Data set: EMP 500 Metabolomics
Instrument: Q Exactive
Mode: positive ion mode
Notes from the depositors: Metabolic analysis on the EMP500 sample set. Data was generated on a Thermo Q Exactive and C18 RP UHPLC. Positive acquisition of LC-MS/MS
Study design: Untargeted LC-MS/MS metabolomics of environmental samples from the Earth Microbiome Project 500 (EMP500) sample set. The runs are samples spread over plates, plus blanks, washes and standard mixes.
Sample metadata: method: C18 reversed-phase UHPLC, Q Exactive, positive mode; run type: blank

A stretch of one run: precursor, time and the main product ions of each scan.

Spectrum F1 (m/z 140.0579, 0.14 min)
135.9562:53
130.9773:37
117.9456:43
112.9667:100
111.9683:4
99.9351:5
96.9718:10
89.9507:5
71.9404:23
55.9458:40

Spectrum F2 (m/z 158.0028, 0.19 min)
153.9559:5
146.9613:11
135.9454:7
128.9507:14
125.9610:3
125.0026:100
106.9920:42
97.0076:41
90.9477:4
78.9972:7
55.9349:14

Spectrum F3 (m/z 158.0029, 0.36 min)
153.9560:4
146.9614:7
135.9454:5
128.9508:10
125.0026:100
106.9920:42
97.0076:41
78.9972:6
55.9349:11

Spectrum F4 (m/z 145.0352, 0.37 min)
122.0192:100
121.9662:10
120.9809:11
118.0651:3
102.9703:22
100.1121:4
99.0440:6
97.0077:8
84.9598:93
56.9652:4

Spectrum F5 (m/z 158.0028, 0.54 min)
153.9559:3
146.9613:6
135.9454:5
128.9507:9
125.0025:100
106.9919:41
97.0076:40
78.9972:7
55.9348:10

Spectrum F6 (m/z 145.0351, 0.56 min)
122.0192:100
121.9662:10
120.9808:10
102.9702:22
100.1120:4
99.0440:5
97.0076:8
84.9598:86
56.9653:3

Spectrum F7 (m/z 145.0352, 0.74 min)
122.0193:100
121.9662:10
120.9809:11
102.9703:25
100.1121:3
99.0441:7
97.0077:10
84.9598:98
56.9653:4

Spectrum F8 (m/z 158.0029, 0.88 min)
146.9613:5
135.9454:3
128.9508:7
125.0026:100
106.9920:41
97.0076:41
78.9972:7
55.9349:7

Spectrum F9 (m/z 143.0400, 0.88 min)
131.9743:6
120.9809:9
120.0236:91
113.9637:13
102.9703:25
102.0130:6
97.0077:20
90.9478:4
88.0232:10
84.9598:100
79.0180:17
78.9971:4
72.9374:5
56.9653:4

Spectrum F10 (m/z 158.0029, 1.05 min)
146.9613:4
128.9507:5
125.0025:100
106.9920:40
97.0076:41
78.9972:7
55.9348:5

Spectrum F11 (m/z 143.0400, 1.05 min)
131.9743:5
120.9808:9
120.0236:100
113.9637:10
102.9703:17
102.0130:6
100.1121:4
97.0076:22
88.0232:36
84.9598:72
79.0180:61
72.9374:5
70.0129:9
56.9652:8

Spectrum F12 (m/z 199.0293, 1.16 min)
176.0134:28
174.9853:5
158.9612:5
158.0030:45
146.9615:9
135.9454:4
128.9508:12
125.0025:100
106.9919:43
100.0757:5
97.0076:15
91.0542:3
78.9972:3
74.0966:14

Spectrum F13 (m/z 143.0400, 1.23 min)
120.9808:4
120.0236:49
114.1153:4
113.9636:5
102.9702:8
102.0131:3
100.1121:4
97.0076:12
88.0232:60
84.9598:31
79.0180:100
70.0128:13
56.9652:11

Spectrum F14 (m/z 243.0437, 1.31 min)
220.0282:5
215.0228:38
197.0120:100
179.0018:12
110.0717:5
70.0656:3
56.9654:3

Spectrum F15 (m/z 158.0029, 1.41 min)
146.9615:3
128.9508:5
125.0026:100
106.9920:42
97.0076:41
78.9973:7
55.9349:4

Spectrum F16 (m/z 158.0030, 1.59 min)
128.9510:4
125.0026:100
106.9920:39
97.0077:37
78.9972:6
72.0812:3

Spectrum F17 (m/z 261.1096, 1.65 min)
261.1082:100
166.8382:4
130.0822:5
90.9769:4
79.0546:4

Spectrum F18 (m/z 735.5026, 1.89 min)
735.5020:100
717.4902:12
698.6151:4
375.1779:7
266.0148:3
102.9338:3
75.0748:3
61.9064:2

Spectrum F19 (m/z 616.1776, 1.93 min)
616.1795:100
592.2349:9
557.1611:42
451.7557:7
378.3361:7
358.9802:8
59.0497:27

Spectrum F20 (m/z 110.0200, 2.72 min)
97.0096:6
96.0093:12
88.0043:8
87.0042:100
86.0066:4
77.9989:7
72.9374:3
70.0655:3
69.0449:3

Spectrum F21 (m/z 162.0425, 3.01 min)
162.0425:100
139.0266:67
132.9908:11
121.0162:78
119.9570:5
118.0642:5
117.9796:27
116.9726:8
115.9643:8
74.0664:4

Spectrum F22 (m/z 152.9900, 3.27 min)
130.9772:11
129.9789:48
115.9642:10
112.9666:20
111.9683:100
101.0111:13
100.0142:13
98.0072:24
97.0095:27
89.0020:37
88.9524:23
88.0043:47
71.9405:21
70.9421:47

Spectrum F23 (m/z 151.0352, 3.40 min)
146.0299:19
133.9747:10
128.0192:100
122.0191:11
118.0349:19
115.9640:15
113.9637:13
111.0202:15
105.0033:31
100.0243:55
97.0096:47
88.0043:79
87.0041:41
86.9928:10

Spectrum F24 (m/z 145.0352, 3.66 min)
122.0192:91
121.9661:58
120.9808:10
103.9555:5
102.9702:25
97.0076:9
84.9598:100
62.9294:10
56.9652:4

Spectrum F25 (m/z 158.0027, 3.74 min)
153.9559:6
146.9613:10
135.9453:8
128.9507:15
125.9610:3
125.0025:100
111.9684:3
106.9919:41
97.0076:40
90.9477:3
78.9972:7
55.9348:15

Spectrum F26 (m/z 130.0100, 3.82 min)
125.9610:6
120.0236:8
113.9637:29
107.9504:5
97.0076:35
96.0093:11
88.9526:6
87.0041:100
86.0064:6
78.9972:4
77.9989:7
71.9296:3

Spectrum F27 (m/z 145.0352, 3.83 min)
122.0193:100
121.9662:37
120.9809:9
103.9556:3
102.9703:21
99.0441:5
97.0076:8
84.9598:88
62.9295:6
56.9653:4

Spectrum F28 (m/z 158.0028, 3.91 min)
153.9559:4
146.9613:8
135.9454:5
128.9507:12
125.0025:100
106.9919:41
97.0076:41
78.9972:7
55.9348:12

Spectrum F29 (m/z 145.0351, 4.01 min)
122.0192:100
121.9661:27
120.9808:7
102.9702:14
97.0076:8
84.9598:57
62.9294:5

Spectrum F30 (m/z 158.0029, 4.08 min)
153.9559:3
146.9613:6
135.9455:5
128.9507:9
125.0026:100
106.9920:41
97.0077:41
78.9972:7
55.9349:9

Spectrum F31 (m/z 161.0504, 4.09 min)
161.0503:10
138.9862:9
138.0341:54
137.9873:13
132.9694:11
131.9743:57
117.9797:8
114.9648:8
113.9637:100
102.9705:9
90.9477:23
84.9598:31
72.9374:24
56.9428:7

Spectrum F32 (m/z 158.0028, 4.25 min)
146.9613:6
135.9453:4
128.9506:8
125.0025:100
106.9919:42
97.0076:38
78.9971:6
55.9348:8

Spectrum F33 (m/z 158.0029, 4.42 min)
146.9614:7
135.9454:3
128.9508:8
125.0026:100
106.9920:37
97.0077:40
78.9972:6
55.9349:7

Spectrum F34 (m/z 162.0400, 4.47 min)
162.0433:53
140.0298:14
139.9823:100
139.0266:45
138.0347:39
121.0163:38
116.9662:39
113.9638:7
106.0332:6
102.9707:10
84.9597:52
80.9453:14

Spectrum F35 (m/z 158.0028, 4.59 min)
153.9557:4
146.9613:7
135.9452:6
128.9508:9
125.0025:100
106.9919:33
97.0076:35
78.9972:6
55.9349:10

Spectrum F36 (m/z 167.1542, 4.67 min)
167.1544:9
143.9968:5
125.9862:3
124.0869:7
120.9808:13
102.9703:25
84.9598:100

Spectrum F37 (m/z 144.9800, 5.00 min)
144.9821:5
122.0193:4
121.9662:100
103.9556:8
100.1121:5
85.0397:14
62.9294:17
59.0608:5

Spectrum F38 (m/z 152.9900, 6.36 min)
133.9746:15
129.9789:18
117.9595:18
115.9640:25
112.0179:17
111.9683:37
111.0201:13
101.0112:24
100.0142:33
98.0072:56
97.0095:58
89.0020:95
88.0043:100
70.9421:20

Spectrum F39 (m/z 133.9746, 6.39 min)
121.9568:6
119.9572:21
117.9595:10
115.9641:10
101.0110:12
100.0058:19
99.0060:62
98.0072:19
91.0005:26
90.0007:100
89.0020:25
87.0998:6
84.9599:8
74.9378:9

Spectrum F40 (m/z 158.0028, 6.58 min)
153.9559:6
146.9613:11
135.9453:8
128.9507:16
125.9610:4
125.0025:100
106.9919:42
97.0076:39
90.9477:4
78.9972:7
55.9348:15

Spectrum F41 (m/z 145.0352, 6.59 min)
122.0192:81
121.9661:42
120.9808:11
103.9555:4
102.9702:24
97.0076:7
90.0196:4
84.9598:100
81.0145:4
62.9294:7
56.9652:5

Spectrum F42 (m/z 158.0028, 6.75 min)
153.9560:7
146.9614:14
135.9454:11
128.9508:21
125.9611:5
125.0026:100
111.9684:6
107.9505:3
106.9920:42
97.0077:39
90.9477:5
88.9685:4
78.9972:7
55.9349:20

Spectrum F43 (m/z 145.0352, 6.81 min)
122.0193:99
121.9662:53
120.9809:12
103.9556:5
102.9703:23
99.0441:5
97.0077:7
84.9598:100
62.9295:8
56.9653:3

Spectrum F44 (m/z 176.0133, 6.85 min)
176.0136:15
158.0030:24
153.9561:8
151.9375:16
146.9613:20
135.9454:12
133.9267:6
128.9507:27
125.9611:6
125.0026:100
106.9920:42
97.0076:22
92.9002:5
55.9349:8

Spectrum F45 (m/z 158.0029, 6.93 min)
153.9559:6
146.9613:11
135.9454:8
128.9507:17
125.9610:4
125.0025:100
111.9683:4
106.9919:42
97.0076:42
90.9477:4
78.9972:7
55.9349:16

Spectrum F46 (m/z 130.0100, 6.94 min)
125.9610:4
120.0236:6
113.9637:27
107.9505:3
97.0076:23
96.0093:10
88.9525:4
87.0041:100
86.0064:6
77.9989:9

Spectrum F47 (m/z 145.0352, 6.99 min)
122.0192:100
121.9662:29
120.9809:9
102.9703:19
99.0440:4
97.0077:8
84.9598:78
62.9294:4
56.9652:3

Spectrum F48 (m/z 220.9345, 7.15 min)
198.0011:28
174.9846:49
90.9767:100
74.9095:5
62.9242:5

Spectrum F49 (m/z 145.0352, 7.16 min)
122.0193:100
121.9662:27
120.9809:7
102.9703:16
97.0076:9
84.9598:61
62.9294:5

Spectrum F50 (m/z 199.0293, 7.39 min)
176.9703:4
176.0135:27
158.9612:12
158.0030:45
153.9561:8
146.9614:20
135.9452:10
128.9507:28
125.0025:100
106.9919:46
97.0077:15
88.9684:5
74.0967:15
55.9349:5

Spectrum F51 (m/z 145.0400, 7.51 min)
122.0193:100
121.9662:41
120.9809:5
103.9555:4
102.9703:11
100.1120:4
97.0077:8
90.0197:4
85.0398:6
84.9598:46
81.0145:5
62.9294:7

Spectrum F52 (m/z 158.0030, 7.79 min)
153.9561:4
146.9617:7
135.9456:6
128.9508:11
125.9612:3
125.0026:100
106.9920:42
97.0077:39
78.9972:7
55.9349:11

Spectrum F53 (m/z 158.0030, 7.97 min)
153.9563:4
146.9613:9
135.9451:5
128.9507:11
125.9611:4
125.0026:100
106.9920:36
97.0077:38
78.9971:6
74.9313:4
55.9349:10

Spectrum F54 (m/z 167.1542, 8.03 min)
167.1544:5
143.9969:6
125.9863:3
124.0871:4
120.9809:12
102.9703:27
84.9598:100

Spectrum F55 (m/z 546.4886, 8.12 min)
546.4881:100
528.4760:13
500.4431:6
463.9111:6
310.0894:7
189.0562:6
118.0349:7
95.0855:10
69.0703:7

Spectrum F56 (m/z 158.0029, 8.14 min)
153.9556:6
146.9615:13
135.9458:7
128.9508:14
125.0026:100
115.9644:4
112.1121:4
106.9920:40
102.0914:12
97.0077:40
78.9974:6
74.9310:7
72.0811:5
55.9349:16

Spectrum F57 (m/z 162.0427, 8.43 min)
162.0428:100
144.0799:6
140.0302:9
139.9827:28
139.0270:88
122.0839:10
121.0161:88
114.9230:6
84.9600:11
81.0270:7
73.0290:6

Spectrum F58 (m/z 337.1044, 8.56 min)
337.1056:100
230.1119:7
80.9480:24

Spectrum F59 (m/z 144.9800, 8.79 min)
144.9822:6
121.9662:100
103.9556:9
100.1121:3
85.0398:12
62.9294:17
59.0608:4

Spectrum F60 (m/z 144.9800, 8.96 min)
144.9823:5
121.9662:100
103.9556:8
85.0398:11
62.9295:17
59.0608:5

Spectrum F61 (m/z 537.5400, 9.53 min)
537.5419:3
299.3047:19
283.2827:5
282.2785:100
281.2941:27

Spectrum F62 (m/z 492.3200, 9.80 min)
419.2353:36
363.1725:100
307.1091:54
262.0400:7
254.2742:7
251.0472:34
215.8962:6
184.8900:49
77.9472:5

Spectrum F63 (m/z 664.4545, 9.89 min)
664.4559:28
438.2266:5
396.2166:9
137.0664:16
136.0618:100

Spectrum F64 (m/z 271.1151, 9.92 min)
271.1151:100
230.1404:10
184.8892:10
124.0867:7

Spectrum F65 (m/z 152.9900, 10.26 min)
129.9790:43
117.9596:17
115.9641:22
112.9667:18
111.9684:93
101.0114:26
100.0143:31
98.0073:53
97.0096:57
89.0021:86
88.9525:21
88.0044:100
71.9406:18
70.9421:49

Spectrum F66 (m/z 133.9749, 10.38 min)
121.9569:6
119.9573:20
117.9596:8
115.9642:9
101.0114:14
100.0059:19
99.0061:60
98.0073:18
92.9488:7
91.0006:28
90.0008:100
89.0021:30
84.9598:12
74.9378:9

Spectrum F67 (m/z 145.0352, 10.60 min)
122.0193:72
121.9662:44
120.9809:11
103.9556:4
102.9703:24
97.0077:5
84.9598:100
81.0144:3
62.9294:8
56.9652:4

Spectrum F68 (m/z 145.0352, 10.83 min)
122.0193:79
121.9662:57
120.9809:12
118.9675:3
103.9556:5
102.9703:24
99.0441:6
97.0077:6
84.9598:100
62.9295:8
56.9653:4

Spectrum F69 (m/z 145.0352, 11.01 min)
122.0193:90
121.9662:30
120.9809:12
118.9674:3
116.9719:3
103.9556:3
102.9703:26
99.0441:6
97.0076:7
84.9598:100
62.9294:6
56.9653:4

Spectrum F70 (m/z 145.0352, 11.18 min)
122.0193:88
121.9662:19
120.9809:12
102.9703:26
99.0441:7
97.0077:7
84.9598:100
62.9295:3
56.9653:4

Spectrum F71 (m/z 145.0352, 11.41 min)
122.0193:86
121.9662:13
120.9809:11
102.9703:25
99.0442:7
97.0077:6
84.9598:100
56.9653:3

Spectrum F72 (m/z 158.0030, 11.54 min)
153.9559:8
146.9614:15
135.9455:11
128.9508:23
125.9609:5
125.0026:100
111.9684:5
107.9504:4
106.9920:41
97.0077:40
90.9477:5
88.9685:4
78.9972:7
55.9349:24

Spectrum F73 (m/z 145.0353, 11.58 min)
122.0193:93
121.9663:12
120.9809:11
102.9703:23
99.0442:6
97.0078:7
84.9599:100
56.9653:5

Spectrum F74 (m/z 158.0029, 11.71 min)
153.9560:8
146.9614:17
135.9454:12
128.9508:22
125.9611:5
125.0026:100
111.9683:4
106.9920:41
97.0077:40
90.9478:4
88.9685:4
78.9972:7
72.9374:4
55.9349:22

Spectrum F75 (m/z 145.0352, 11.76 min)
122.0193:84
121.9662:10
120.9808:12
102.9703:24
99.0440:6
97.0077:6
84.9598:100
56.9653:4

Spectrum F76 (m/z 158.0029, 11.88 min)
153.9560:9
146.9614:16
135.9454:12
128.9508:22
125.9611:6
125.0026:100
111.9684:4
107.9505:3
106.9920:41
97.0077:40
90.9478:5
88.9686:3
78.9972:7
55.9349:22

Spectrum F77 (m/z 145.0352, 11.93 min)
122.0193:89
121.9662:9
120.9809:11
102.9703:25
99.0440:7
97.0077:7
84.9598:100
56.9653:4
